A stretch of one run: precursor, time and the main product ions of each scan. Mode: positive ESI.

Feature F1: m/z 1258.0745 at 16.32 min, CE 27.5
662.5383[100];91.9503[71];661.5366[68];462.3636[31];461.3655[30]
360.1646[26];440.3817[25];597.8757[24];439.3815[20]

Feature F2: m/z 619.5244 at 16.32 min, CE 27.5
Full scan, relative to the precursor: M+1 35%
264.2692[100];265.2735[80];619.5275[66];91.9527[41];282.2809[21]
283.2816[18];251.2580[17];442.9746[15];91.9476[14];210.8031[13]
57.0703[12];62.0188[11]

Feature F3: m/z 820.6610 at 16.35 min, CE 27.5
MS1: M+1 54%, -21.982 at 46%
820.6654[100];91.9494[6];91.9547[4];184.0742[3];170.8839[2]
184.7897[2]

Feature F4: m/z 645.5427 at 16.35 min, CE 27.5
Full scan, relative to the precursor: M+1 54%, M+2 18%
645.5450[100];91.9491[24];57.0703[24];91.9546[24];71.0858[20]
57.0337[13];486.8867[11];210.0757[11];75.9552[10]

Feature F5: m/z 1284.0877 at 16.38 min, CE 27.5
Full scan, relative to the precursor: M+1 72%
661.5385[100];91.9503[49];645.5470[31];439.3791[18];461.3618[15]
449.1082[13];409.2208[11];395.6900[11];136.1311[11];230.7989[10]

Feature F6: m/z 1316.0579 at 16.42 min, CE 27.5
91.9492[100];676.6252[74];908.0983[57];753.4515[53];1064.1448[53]
272.9999[47]

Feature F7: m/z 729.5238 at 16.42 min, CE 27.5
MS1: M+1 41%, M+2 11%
661.5396[100];91.9523[36];439.3792[35];461.3627[16];704.2216[15]
425.4728[14];387.4235[13];198.8797[12];370.9655[11];67.0477[10]

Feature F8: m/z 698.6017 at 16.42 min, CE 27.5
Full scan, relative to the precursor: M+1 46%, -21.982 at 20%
91.9531[100];60.0811[65];60.0561[46];147.8624[27];66.0866[23]
91.9208[23];108.0120[22];56.0783[20]

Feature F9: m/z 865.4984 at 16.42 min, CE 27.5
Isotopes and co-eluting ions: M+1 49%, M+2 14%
91.9536[100];91.9487[52];317.1674[51];93.9865[44];144.9577[42]
94.0729[40]

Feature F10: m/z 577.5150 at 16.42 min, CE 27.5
577.5151[100];91.9489[16];110.7701[11];179.4246[10];64.4435[9]
52.4678[8];59.3168[8]

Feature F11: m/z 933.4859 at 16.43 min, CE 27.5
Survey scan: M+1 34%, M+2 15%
226.9527[100];158.9651[82];91.9483[68];91.9544[64];90.9772[56]
930.7193[39];535.7941[37];712.3740[33];868.7460[32];929.9196[32]
276.1373[30];331.0952[26]

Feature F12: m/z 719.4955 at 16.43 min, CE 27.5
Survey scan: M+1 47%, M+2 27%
80.9481[100];91.9494[18];91.9540[16];511.7435[14];461.3615[13]
696.2241[13];599.4769[13]

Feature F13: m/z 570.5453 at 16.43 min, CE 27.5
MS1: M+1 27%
95.0857[100];57.0704[88];91.9538[78];570.5477[66];81.0702[63]
83.0860[57];91.9491[49];71.0858[48];109.1013[46];394.3640[45]
463.3599[42];85.1016[37];505.4404[35];64.9080[33]

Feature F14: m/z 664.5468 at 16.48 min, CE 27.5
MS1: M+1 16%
664.5461[100];91.9530[92];496.2731[67];552.3345[39];184.1776[27]
439.2041[27];581.0981[25];171.1223[24];87.8779[22]

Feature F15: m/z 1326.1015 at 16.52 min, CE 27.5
687.5553[100];661.5377[50];1246.5399[14];199.0938[13];779.4815[12]
995.5469[12];783.2668[12];1214.4437[12];405.2982[12];156.9937[11]
349.3119[10];356.1867[10]

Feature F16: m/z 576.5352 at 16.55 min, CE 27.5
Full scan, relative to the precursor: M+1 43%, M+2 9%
91.9494[100];554.4881[39];241.2405[38];548.2819[38];324.2541[37]
329.0533[35];67.9429[29]

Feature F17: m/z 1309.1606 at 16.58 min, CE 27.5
670.6138[100];91.9533[12];661.5380[12];670.5071[7];671.0596[5]
1184.3252[5];1276.2754[5];631.1660[5];677.8121[5];142.9770[4]
626.7072[4];520.1320[4];98.1077[3]

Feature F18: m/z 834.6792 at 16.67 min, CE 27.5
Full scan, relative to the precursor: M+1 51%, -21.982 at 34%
834.6836[100];184.0735[24];91.9513[20];357.2144[6];411.0708[5]
730.9977[5];243.2368[5]

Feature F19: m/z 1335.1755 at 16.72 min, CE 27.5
644.5984[100];713.5664[74];915.0795[19];182.8348[18];713.4517[16]
400.7152[16];262.1170[15];369.0432[15];474.1973[15];130.9135[14]
159.0958[14]

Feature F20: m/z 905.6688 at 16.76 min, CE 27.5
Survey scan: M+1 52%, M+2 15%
654.6181[100];778.6112[67];86.0967[22];837.6852[16];146.9823[15]
184.0746[4];91.9532[3]

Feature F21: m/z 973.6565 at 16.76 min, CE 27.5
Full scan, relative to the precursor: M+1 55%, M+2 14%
654.6186[100];778.6116[65];86.0967[19];837.6813[18];146.9822[12]
91.9536[10];649.3081[3];788.2985[3]

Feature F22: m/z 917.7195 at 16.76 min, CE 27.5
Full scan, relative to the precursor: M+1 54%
184.0739[100];638.4858[56];91.9543[22];637.4845[18];319.2260[17]
320.2301[13];622.4847[11];102.0803[8];81.0703[7];642.3419[7]

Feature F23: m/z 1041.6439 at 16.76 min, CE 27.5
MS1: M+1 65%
778.6120[100];654.6183[91];837.6870[43];91.9515[19];86.0967[15]
146.9824[8];796.1388[5];795.9645[5];573.9201[4];235.8225[4]
146.9171[4];355.0556[4];313.2651[4];115.1439[4]

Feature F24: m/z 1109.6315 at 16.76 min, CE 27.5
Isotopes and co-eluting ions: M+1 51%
654.6179[100];778.6097[94];837.6855[38];91.9494[20];86.0968[18]
146.9824[7];366.8501[6];575.2685[5];221.8792[5];235.7701[5]

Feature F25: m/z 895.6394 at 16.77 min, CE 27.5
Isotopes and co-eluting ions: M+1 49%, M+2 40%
654.6204[100];778.6135[66];86.0967[25];91.9493[24];146.9824[19]
837.6850[18];714.8893[8];184.0750[7];95.8968[7];143.9776[6]

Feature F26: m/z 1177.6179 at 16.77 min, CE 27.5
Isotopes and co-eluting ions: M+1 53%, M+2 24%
778.6104[100];654.6161[83];837.6843[55];91.9518[52];86.0967[25]
146.9822[17];508.3972[11];99.0544[11];411.2211[11];718.2692[10]

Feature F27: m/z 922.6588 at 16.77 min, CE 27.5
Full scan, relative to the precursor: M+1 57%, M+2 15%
778.6093[100];654.6178[94];91.9541[31];86.0967[25];837.6897[24]
184.0736[21];91.9481[18];146.9820[16];854.6079[14];290.9647[10]
129.9035[10];68.0641[9]

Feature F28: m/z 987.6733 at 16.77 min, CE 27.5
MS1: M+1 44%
654.6199[100];91.9508[56];778.6119[50];146.9825[19];86.0969[15]
589.5338[11];184.0745[10];575.9882[10];335.8366[10];85.9806[9]

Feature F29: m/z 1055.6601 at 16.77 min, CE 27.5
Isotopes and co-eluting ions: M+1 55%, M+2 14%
778.6096[100];654.6203[88];91.9530[68];837.6829[48];86.0966[25]
824.0983[18];1001.9772[17];146.9819[16];970.5472[16];833.3719[16]

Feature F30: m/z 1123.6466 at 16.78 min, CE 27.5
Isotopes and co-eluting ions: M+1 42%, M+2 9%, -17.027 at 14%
654.6198[100];91.9529[95];778.6024[90];837.6742[53];86.0966[22]
496.9972[21];95.0999[17]

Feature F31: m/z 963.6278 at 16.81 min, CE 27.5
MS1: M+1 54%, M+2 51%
654.6150[100];778.6141[76];91.9506[59];837.6789[22];86.0967[18]
476.7181[12];584.2610[11];495.5220[11];156.9439[10]

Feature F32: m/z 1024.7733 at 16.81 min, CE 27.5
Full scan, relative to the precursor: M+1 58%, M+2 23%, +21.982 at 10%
91.9516[100];778.5879[28];146.1826[19];740.4438[18];414.3082[17]
71.0314[16]

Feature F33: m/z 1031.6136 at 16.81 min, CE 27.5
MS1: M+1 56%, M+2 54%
778.6155[100];654.6198[90];837.6854[37];974.8465[27];91.9534[21]
357.8537[20];754.2020[19];876.9346[19];778.7324[19];880.3173[19]
242.9704[17]

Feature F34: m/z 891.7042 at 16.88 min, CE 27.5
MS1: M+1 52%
891.7043[100];91.9524[79];635.4585[28];65.9414[14]

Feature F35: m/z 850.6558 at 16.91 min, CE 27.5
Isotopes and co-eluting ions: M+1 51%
91.9538[100];146.9825[72];184.0744[63];850.6547[60];91.9476[56]
71.0860[44];86.0968[42];791.5925[36];473.5794[31]

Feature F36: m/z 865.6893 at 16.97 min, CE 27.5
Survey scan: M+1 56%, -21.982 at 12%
865.6835[100];91.9485[68];91.9544[58];115.2952[33];80.1719[32]
153.3981[30];183.4319[29];62.1573[27];65.2871[27];61.3396[26]
65.5834[26]

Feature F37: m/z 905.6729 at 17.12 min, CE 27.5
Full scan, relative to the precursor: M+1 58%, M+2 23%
654.6186[100];778.6118[87];86.0968[29];91.9540[28];837.6810[21]
184.0742[19];146.9825[13];298.9331[11];515.2282[10];98.9841[9]
64.9283[9]

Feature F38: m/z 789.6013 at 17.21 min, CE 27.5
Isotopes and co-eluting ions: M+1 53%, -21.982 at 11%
184.0738[100];91.9498[36];789.5993[29];185.0773[17];256.0407[13]
570.0192[12];406.8185[11];109.9590[9];124.1170[8]

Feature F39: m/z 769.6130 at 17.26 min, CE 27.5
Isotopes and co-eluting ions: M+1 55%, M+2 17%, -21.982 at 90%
769.6128[100];91.9495[13];684.7360[5];130.9379[5];304.9765[4]
312.0281[4];57.9867[3]

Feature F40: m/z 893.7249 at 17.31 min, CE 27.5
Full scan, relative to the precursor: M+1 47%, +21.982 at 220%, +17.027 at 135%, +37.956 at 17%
146.9823[100];91.9532[95];277.2168[87];710.6095[43];312.0364[39]
597.2677[37];593.6157[37];198.0103[37];366.1839[36];213.2280[35]
328.3648[32]

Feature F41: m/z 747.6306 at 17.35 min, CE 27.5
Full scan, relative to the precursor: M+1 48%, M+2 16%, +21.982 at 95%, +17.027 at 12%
91.9512[100];233.1194[57];402.1946[28];564.1521[26];657.6130[25]
70.0749[22];371.4396[21];135.0147[21]

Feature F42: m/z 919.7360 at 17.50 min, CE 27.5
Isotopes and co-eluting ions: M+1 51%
919.7363[100];637.4771[18];639.4927[17];668.6315[17];792.6222[15]
319.2253[11];91.9539[10];86.0966[10];91.9490[9];312.1105[6]
175.1877[6]

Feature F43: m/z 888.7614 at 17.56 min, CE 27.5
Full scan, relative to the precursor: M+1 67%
91.9501[100];127.1291[24];581.2008[24];311.7967[23];166.9512[22]
63.0358[19]

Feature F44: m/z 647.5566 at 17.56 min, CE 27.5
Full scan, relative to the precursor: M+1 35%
647.5556[100];264.2674[34];361.2866[32];209.9355[31];83.8706[29]
262.7992[29];254.2369[28];58.9867[23]

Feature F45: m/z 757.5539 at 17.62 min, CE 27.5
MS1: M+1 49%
689.5709[100];489.3927[24];467.4118[22];461.3619[12];90.9772[10]
439.3787[9];91.9498[6];658.9028[5];91.9547[4];183.1748[4]
461.2979[4];108.9649[3];430.1292[3]

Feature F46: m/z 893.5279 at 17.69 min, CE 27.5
613.4777[100];91.9490[94];319.2256[90];90.9770[83];597.4880[71]
637.4789[68];158.9651[54];514.5691[44];519.6912[37];239.1435[35]
83.9618[29];80.0308[29];128.1529[28]

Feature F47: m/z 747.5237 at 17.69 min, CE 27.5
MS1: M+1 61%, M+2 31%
80.9482[100];91.9543[30];689.5685[25];91.9479[21];469.8510[10]
184.0204[10];240.9310[10];141.8910[9];52.0595[7]

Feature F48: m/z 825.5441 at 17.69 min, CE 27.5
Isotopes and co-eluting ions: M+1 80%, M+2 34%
91.9489[100];91.9549[67];266.2694[51];224.0512[45];476.7063[39]
57.9922[29]

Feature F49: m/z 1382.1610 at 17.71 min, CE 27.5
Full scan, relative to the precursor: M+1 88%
715.5869[100];689.5707[51];515.4088[8];493.4267[8];489.3937[8]
467.4114[7];433.3289[6];411.3494[6];543.4418[6];461.3619[5]
439.3775[5];521.4573[4];109.1017[2];183.1748[2]

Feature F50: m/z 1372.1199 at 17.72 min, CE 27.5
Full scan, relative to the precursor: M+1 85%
1291.8177[100];1260.2701[96];1189.5779[95];109.0939[89];461.3796[88]
341.8778[87];178.8691[79];136.1745[78];274.8056[74]

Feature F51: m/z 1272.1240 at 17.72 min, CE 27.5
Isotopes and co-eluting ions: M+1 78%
91.9531[100];689.5701[100];605.5463[29];610.3646[17];248.0383[15]
107.9735[14]

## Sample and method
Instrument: Thermo Q Exactive Orbitrap
Study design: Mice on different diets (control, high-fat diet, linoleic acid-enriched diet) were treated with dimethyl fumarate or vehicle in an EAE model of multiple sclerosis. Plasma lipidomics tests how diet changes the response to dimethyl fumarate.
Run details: run type: pooled QC; chromatography: Reversed phase; Thermo Acclaim C30 (150 x 2.1mm,3um); material: Blood (plasma)
Title: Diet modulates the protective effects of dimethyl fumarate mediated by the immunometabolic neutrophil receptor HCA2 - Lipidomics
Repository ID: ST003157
